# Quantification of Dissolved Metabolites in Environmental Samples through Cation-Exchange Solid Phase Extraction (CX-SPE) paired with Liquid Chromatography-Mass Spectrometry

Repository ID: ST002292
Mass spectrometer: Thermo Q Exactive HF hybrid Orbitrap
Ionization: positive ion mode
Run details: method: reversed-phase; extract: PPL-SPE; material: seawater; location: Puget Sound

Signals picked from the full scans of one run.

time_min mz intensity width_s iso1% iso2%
1.08 123.539 5.7e5 2 - -
1.08 131.076 4.8e7 2 5 -
1.08 135.047 1.6e6 2 - -
1.08 146.555 1.4e6 2 - -
1.08 232.081 7.6e5 2 29 -
1.08 130.069 6.0e5 2 - -
1.08 256.055 5.7e5 2 - -
1.09 231.084 3.3e6 2 8 4
1.09 209.102 2.1e6 2 8 -
1.09 254.160 1.6e6 2 11 -
1.09 226.129 6.2e5 2 - -
1.09 157.084 5.3e5 4 - -
1.10 116.071 8.0e5 3 - -
1.10 128.071 5.0e5 3 - -
1.12 174.137 3.9e6 3 8 -
1.12 128.131 2.1e6 3 9 -
1.13 103.055 5.6e5 3 - -
1.13 166.086 8.9e6 3 9 -
1.13 120.081 6.8e6 3 7 -
1.17 122.097 3.3e6 4 8 -
1.17 171.063 8.2e5 3 - -
1.17 203.139 7.9e5 4 10 -
1.20 233.150 4.9e5 4 - -
1.22 135.102 5.5e6 3 5 -
1.22 157.084 3.0e6 3 6 -
1.22 180.160 8.4e5 3 8 -
1.29 194.118 1.6e6 3 - -
1.30 138.128 2.0e6 4 8 -
1.30 143.107 1.2e6 3 9 -
1.32 239.149 1.1e7 3 10 -
1.32 284.207 5.2e6 3 12 -
1.32 261.131 4.6e6 3 10 -
1.32 256.176 3.8e6 3 11 -
1.32 282.134 6.0e5 3 13 -
1.33 100.076 2.6e6 3 6 -
1.33 102.092 1.8e6 4 4 -
1.34 253.128 2.0e6 2 12 -
1.34 298.186 1.9e6 3 14 -
1.34 270.155 1.9e6 2 11 -
1.34 275.110 1.6e6 3 10 -
1.34 111.045 5.5e5 7 - -
1.37 141.055 9.6e5 3 6 -
1.37 159.065 6.2e5 3 - -
1.39 113.060 1.1e6 6 6 -
1.42 176.092 6.1e5 3 - -
1.42 239.176 5.3e5 3 - -
1.43 231.171 7.2e5 3 11 -
1.46 130.065 1.3e6 3 9 -
1.47 102.092 1.5e6 4 4 -
1.48 215.090 1.0e6 3 - -
1.49 155.070 9.4e5 3 8 -
1.49 127.076 7.6e5 3 - -
1.49 130.159 2.6e7 3 0 -
1.49 131.163 2.2e6 3 3 -
1.51 231.171 5.7e5 3 13 -
1.57 171.099 1.5e6 5 7 -
1.57 149.117 9.1e5 4 7 -
1.57 194.175 7.1e5 4 10 -
1.58 141.091 6.9e5 4 9 -
1.58 172.133 1.3e6 3 8 -
1.58 113.097 5.1e5 4 - -
1.61 231.171 9.7e5 3 11 -
1.63 114.092 1.8e7 4 6 -
1.64 300.202 5.9e6 3 14 -
1.64 283.175 3.4e6 3 13 -
1.64 328.233 2.1e6 3 16 -
1.65 305.157 2.5e6 4 - -
1.67 169.086 9.0e5 3 10 -
1.68 314.181 2.4e6 3 13 -
1.68 342.213 8.1e5 3 17 -
1.68 297.155 8.0e5 3 13 -
1.68 319.137 5.8e5 3 15 -
1.68 115.076 6.1e5 4 - -
1.69 136.112 1.3e6 4 8 -
1.69 190.123 6.7e5 3 10 -
1.70 102.092 1.6e6 4 5 -
1.72 158.003 2.2e6 37 - -
1.73 143.997 2.3e6 217 - -
1.73 111.021 7.8e5 2 - -
1.73 99.513 5.6e5 2 - -
1.74 158.962 1.1e6 97 - -
1.75 156.139 1.8e6 3 8 -
1.77 190.108 6.9e5 3 - -
1.77 215.126 5.5e5 6 11 -
1.80 130.159 8.1e6 4 8 -
1.80 169.086 9.1e5 4 9 -
1.80 232.155 5.2e5 3 12 -
1.80 204.123 5.2e5 3 9 -
1.82 98.513 9.9e5 213 - -
1.83 129.091 1.0e6 3 7 -
1.83 111.081 8.6e5 4 6 -
1.84 216.086 3.3e6 222 11 -
1.84 97.065 1.4e6 4 6 -
1.85 231.116 8.2e5 165 11 -
1.85 246.170 7.6e5 4 13 -
1.91 116.107 5.1e5 4 - -
1.91 127.076 7.2e5 7 7 -
1.92 157.086 1.4e6 3 7 -
1.92 139.076 1.1e6 3 8 -
1.92 174.113 8.9e5 3 8 -
1.92 202.144 6.1e5 3 9 -
1.93 259.115 6.5e5 3 12 -
1.99 227.176 5.2e5 4 13 -
2.00 190.108 8.3e5 3 9 -
2.00 155.070 6.2e5 5 10 -
2.00 218.139 5.2e5 4 11 -
2.02 151.092 1.8e6 1 16 -
2.03 149.024 8.3e5 5 9 -
2.04 169.102 2.6e6 2 15 -
2.04 151.092 2.3e6 2 13 -
2.05 150.085 8.7e5 3 - -
2.05 168.096 8.5e5 3 - -
2.07 169.086 1.5e6 4 11 -
2.09 262.165 6.1e5 4 14 -
2.10 344.228 4.3e6 4 14 2
2.11 327.202 1.1e6 4 15 -
2.11 372.260 9.1e5 4 18 -
2.12 349.184 1.3e6 4 13 -
2.17 358.208 2.2e6 3 15 2
2.22 227.176 2.6e6 4 12 -
2.31 158.003 1.6e6 143 - -
2.31 245.186 9.5e5 4 12 -
2.36 116.107 2.4e6 4 6 -
2.51 109.102 5.5e5 5 8 -
2.52 259.148 9.5e5 165 - -
2.54 245.186 9.2e5 4 12 -
2.57 194.154 1.4e6 4 12 -
2.64 232.155 5.5e5 5 - -
2.75 111.081 5.4e5 5 - -
2.79 388.255 2.7e6 5 17 2
2.79 393.210 8.1e5 7 22 -
2.79 371.228 5.0e5 5 17 -
2.88 173.081 5.1e5 4 9 -
2.89 402.234 1.0e6 5 19 -
2.89 171.102 9.6e5 10 9 -
2.89 111.044 9.3e5 4 7 -
2.89 193.084 6.3e5 5 10 8
2.91 318.191 7.9e5 4 14 -
2.93 153.091 1.3e6 7 - -
2.93 188.128 5.8e5 6 9 -
2.93 216.160 5.0e5 6 15 -
2.96 180.160 9.2e5 4 9 -
2.96 163.133 7.7e6 4 8 1
2.96 185.115 2.9e6 4 9 -
2.96 208.191 2.5e6 5 9 -
2.96 107.071 8.8e5 4 - -
2.97 95.086 2.6e6 4 7 -
2.97 141.091 1.1e6 4 7 -
2.97 181.084 6.8e5 4 9 -
3.04 196.091 6.5e5 4 - -
3.05 150.085 5.6e5 4 - -
3.06 318.192 1.6e6 5 16 -
3.06 290.160 7.9e5 4 14 -
3.10 141.091 1.2e6 6 8 -
3.10 159.102 5.8e5 4 11 -
3.10 95.086 3.9e6 4 7 -
3.10 181.084 1.0e6 4 9 -
3.13 228.069 7.4e5 275 - -
3.16 183.102 5.0e5 6 11 -
3.16 113.096 5.2e5 4 8 -
3.19 318.192 9.9e5 4 15 -
3.24 130.123 7.0e5 5 - -
3.25 232.155 6.1e5 4 12 -
3.35 135.097 9.3e5 4 16 -
3.54 135.044 1.0e6 4 8 -
3.56 251.186 5.9e5 8 - -
3.57 273.168 6.5e5 8 13 -
3.64 432.281 2.6e6 4 19 3
3.64 437.236 7.6e5 5 - -
3.65 113.060 7.6e5 4 6 -
3.66 241.105 4.9e5 4 10 -
3.70 318.192 6.9e5 4 17 -
3.71 446.260 1.1e6 3 19 -
3.73 217.107 3.8e6 4 10 -
3.73 262.165 1.3e6 4 13 -
3.73 239.089 1.0e6 4 10 -
3.73 234.134 8.6e5 4 11 -
3.73 173.081 8.1e5 3 7 -
3.75 176.554 1.2e6 156 14 -
3.86 90.526 1.2e6 304 - -
3.90 170.118 5.2e5 3 8 -
3.90 167.107 6.1e5 4 12 -
4.07 118.087 1.0e6 952 - -
4.14 296.171 8.2e5 3 12 -
4.15 476.307 2.2e6 4 22 4
4.21 490.287 8.6e5 3 20 -
4.23 130.123 4.9e5 4 - -
4.24 383.154 4.7e6 2 13 3
4.24 252.080 5.5e5 2 23 -
4.29 167.107 6.5e5 4 10 -
4.33 144.982 1.5e6 4 4 47
4.47 167.107 6.7e5 4 9 -
4.51 520.334 1.9e6 3 25 4
4.55 155.107 1.1e6 4 9 -
4.56 109.102 1.8e6 4 8 -
4.56 195.099 6.4e5 3 7 -
4.58 534.313 6.4e5 2 22 -
4.59 182.191 6.7e5 4 13 -
4.59 149.060 7.2e5 4 9 -
4.63 225.149 8.6e5 3 12 -
4.71 197.117 2.2e6 4 11 -
4.74 109.102 1.4e6 3 8 -
4.74 173.117 7.1e5 3 10 -
4.74 155.107 6.5e5 4 10 -
4.78 166.080 1.3e6 2 8 -
4.79 198.128 4.6e7 3 15 1
4.79 91.055 3.8e6 3 8 -
4.79 564.360 1.4e6 3 25 6
4.79 181.101 9.5e5 3 13 -
4.90 265.055 5.4e5 4 - -
4.91 181.102 1.8e7 4 16 2
4.91 134.090 4.1e6 4 8 4
4.91 151.055 2.6e6 4 14 -
4.91 135.097 2.4e6 4 12 -
4.91 133.084 2.1e6 3 8 15
4.91 171.568 2.0e6 4 11 -
4.91 182.106 1.9e6 3 15 -
4.91 151.092 4.9e5 4 11 -
4.92 180.096 1.7e6 3 - -
4.92 155.107 8.6e5 4 7 -
4.93 171.149 1.8e6 6 9 -
5.02 608.386 6.0e5 3 30 5
5.05 309.227 7.9e5 6 17 -
5.05 331.209 7.4e5 6 - -
5.13 209.201 1.2e6 22 - -
5.24 161.096 6.7e5 4 11 -
5.25 518.318 5.1e5 3 22 -
5.27 179.107 7.7e5 3 13 -
5.32 150.085 2.1e6 3 9 -
5.39 151.092 1.5e6 3 10 -
5.71 205.144 1.7e6 4 10 -
5.71 227.126 9.1e5 3 9 -
5.71 250.202 6.9e5 4 12 -
5.71 222.170 6.7e5 4 11 -
5.79 109.065 9.9e5 4 7 -
5.79 151.112 5.5e5 4 10 -
5.81 240.150 1.4e6 3 15 5
5.82 171.138 1.8e6 3 9 -
5.94 200.147 5.8e5 84 - -
6.01 453.344 6.7e5 3 26 -
6.08 188.564 6.2e5 2 - -
6.09 167.107 7.3e5 4 13 -
6.09 187.133 7.3e5 3 9 -
6.17 268.170 2.8e6 3 18 2
6.17 144.138 6.9e5 4 8 -
6.36 163.075 6.6e5 4 12 -
6.38 285.106 9.5e5 3 16 4
6.46 184.170 2.8e6 3 11 -
6.60 154.990 2.4e6 631 - -
6.70 209.201 6.5e5 66 - -
6.79 227.092 5.2e5 3 14 -
6.90 298.157 1.1e6 2 25 -
6.90 211.133 7.6e5 3 13 -
7.02 192.138 5.6e5 3 13 -
7.08 185.154 2.9e6 3 11 -
7.08 298.157 9.7e5 3 25 6
7.14 302.116 1.0e6 3 12 -
7.14 274.084 5.3e5 3 14 -
7.15 257.058 6.5e5 3 12 -
7.19 196.170 1.1e6 3 13 -
7.23 158.154 1.4e6 4 9 -
7.50 123.041 1.0e6 3 - -
7.51 196.170 7.0e6 3 12 1
7.54 123.041 9.8e5 4 - -
7.60 123.041 1.0e6 16 - -
7.65 198.185 1.9e7 3 13 1
7.66 97.992 5.3e6 599 - -
7.71 190.058 5.3e5 4 - -
7.72 208.575 6.2e6 4 19 -
7.72 319.054 2.6e6 4 13 6
7.72 167.549 1.4e6 4 15 -
7.72 275.088 1.3e6 3 23 -
7.72 266.101 9.6e5 3 - -
7.72 380.096 8.9e5 4 14 6
7.72 282.076 7.3e5 3 27 -
7.72 231.116 6.7e5 3 11 -
7.72 370.067 6.5e5 5 19 33
7.72 214.090 9.0e7 4 11 5
7.72 188.062 2.5e7 4 17 -
7.72 118.065 1.6e7 4 9 -
7.72 274.090 1.3e7 3 26 -
7.72 360.118 3.5e6 2 32 -
7.72 278.027 3.4e6 4 9 5
7.72 141.001 2.6e6 4 6 5
7.72 196.048 1.9e6 4 16 -
7.72 95.050 1.8e6 4 6 -
7.72 180.073 1.8e6 4 2 -
7.72 446.146 1.7e6 2 50 -
7.72 339.605 1.6e6 2 32 -
7.72 189.060 1.3e6 4 - -
7.72 253.577 1.0e6 3 26 -
7.72 215.090 5.7e5 3 - -
7.72 552.688 5.0e5 2 49 -
7.73 158.027 4.2e6 5 6 9
7.73 339.069 2.4e6 4 15 5
7.73 176.554 9.1e5 4 - -
7.80 113.060 7.3e5 3 7 -
7.81 304.176 1.4e6 3 14 -
7.81 309.131 1.0e6 3 15 -
7.82 276.015 1.3e6 12 - -
7.86 123.041 9.4e5 2 - -
7.89 123.041 1.0e6 8 - -
7.89 255.159 1.1e6 3 14 -
7.91 151.035 5.3e5 190 - -
7.93 95.050 6.5e5 51 - -
7.95 226.180 1.2e6 5 13 -
7.95 244.191 1.1e6 5 14 -
8.01 149.024 1.9e6 6 8 -
8.01 177.055 8.0e5 6 10 -
8.01 223.097 5.7e5 6 12 -
8.11 199.169 8.0e5 3 13 -
8.14 182.136 6.3e5 72 - -
8.23 226.200 9.6e5 23 - -
8.25 123.041 1.0e6 23 - -
8.26 225.196 7.0e6 23 - -
8.45 228.196 2.3e6 9 13 -
8.47 123.041 9.7e5 11 - -
8.53 276.015 2.3e6 7 - -
8.59 123.041 9.5e5 6 - -
8.59 311.186 6.3e5 4 16 -
8.61 188.564 6.4e5 34 - -
8.68 123.041 9.5e5 2 - -
8.70 188.564 5.2e5 19 - -
8.74 123.041 9.9e5 4 - -
8.75 333.264 5.8e5 3 21 -
8.76 95.050 5.3e5 30 - -
8.76 195.102 1.0e6 5 9 -
8.78 123.041 9.3e5 2 - -
8.81 123.041 9.8e5 3 - -
8.83 274.274 8.4e5 8 15 -
8.87 123.041 9.3e5 2 - -
8.95 123.041 9.9e5 8 - -
8.96 314.185 1.6e6 3 26 5
8.96 135.097 6.3e5 3 15 -
8.96 192.096 5.2e5 3 - -
9.04 274.274 9.5e6 4 17 1
9.07 123.041 9.4e5 5 - -
9.08 230.248 7.3e5 5 - -
9.11 382.057 1.8e6 4 20 8
9.14 123.041 9.3e5 18 - -
9.17 151.035 5.2e5 162 - -
9.21 269.175 2.6e6 3 14 -
9.21 286.202 1.4e6 3 17 -
9.22 167.013 1.0e7 625 - -
9.22 314.233 9.9e5 3 18 -
9.22 290.269 1.1e6 4 17 -
9.38 253.123 2.5e6 3 16 1
9.42 241.174 8.1e5 9 - -
9.42 382.057 5.4e5 4 21 10
9.47 123.041 9.2e5 5 - -
9.51 123.041 9.0e5 3 3 -
9.58 460.270 2.8e6 3 28 4
9.58 415.212 1.9e6 3 25 4
9.58 432.239 1.8e6 3 26 4
9.62 123.041 8.9e5 18 - -
9.62 164.067 8.4e5 502 - -
9.74 149.060 5.0e5 4 12 -
9.77 352.306 6.5e5 3 20 -
9.78 317.212 1.5e6 3 21 2
9.79 396.333 8.5e5 3 22 -
9.86 123.041 8.5e5 5 - -
9.97 317.212 9.1e5 6 19 -
10.02 315.196 4.3e6 3 20 2
10.02 238.615 7.7e5 3 33 -
10.09 123.041 8.5e5 17 12 -
10.13 302.306 1.2e6 3 18 -
10.14 139.018 1.2e7 521 - -
10.23 104.031 8.2e5 519 - -
10.24 277.180 5.5e5 3 19 -
10.29 168.016 5.4e5 562 - -
10.30 297.059 2.0e6 5 9 17
10.30 116.053 1.2e6 4 5 4
10.48 235.170 7.6e5 3 15 -
10.50 123.041 8.4e5 34 - -
10.53 302.154 5.0e5 3 23 -
10.56 468.391 5.4e5 3 30 -
10.56 277.217 6.0e5 4 17 -
10.56 424.364 5.3e5 3 23 -
10.57 405.054 8.4e5 10 - -
10.57 432.260 7.5e5 4 24 4
10.67 163.076 7.4e5 6 10 -
10.67 365.137 5.7e5 7 22 -
10.75 405.054 7.6e5 5 25 42
10.77 302.154 1.7e6 3 21 3
10.79 295.227 7.7e5 6 19 -
10.80 102.536 2.6e6 565 - -
10.86 389.112 6.4e5 3 20 17
10.93 482.406 7.1e5 3 26 4
10.94 313.144 3.4e6 3 19 2
10.94 149.024 2.1e6 4 7 -
10.94 358.202 1.5e6 3 22 2
10.94 438.380 8.6e5 4 27 3
10.94 335.126 8.3e5 3 18 -
10.94 91.055 7.5e5 3 - -
10.98 394.353 6.7e5 4 26 -
11.04 252.139 9.9e5 3 31 -
11.14 102.034 2.8e7 581 - -
11.18 306.291 7.2e5 10 20 -
11.30 123.041 7.7e5 27 5 -
11.31 124.544 5.0e5 414 - -
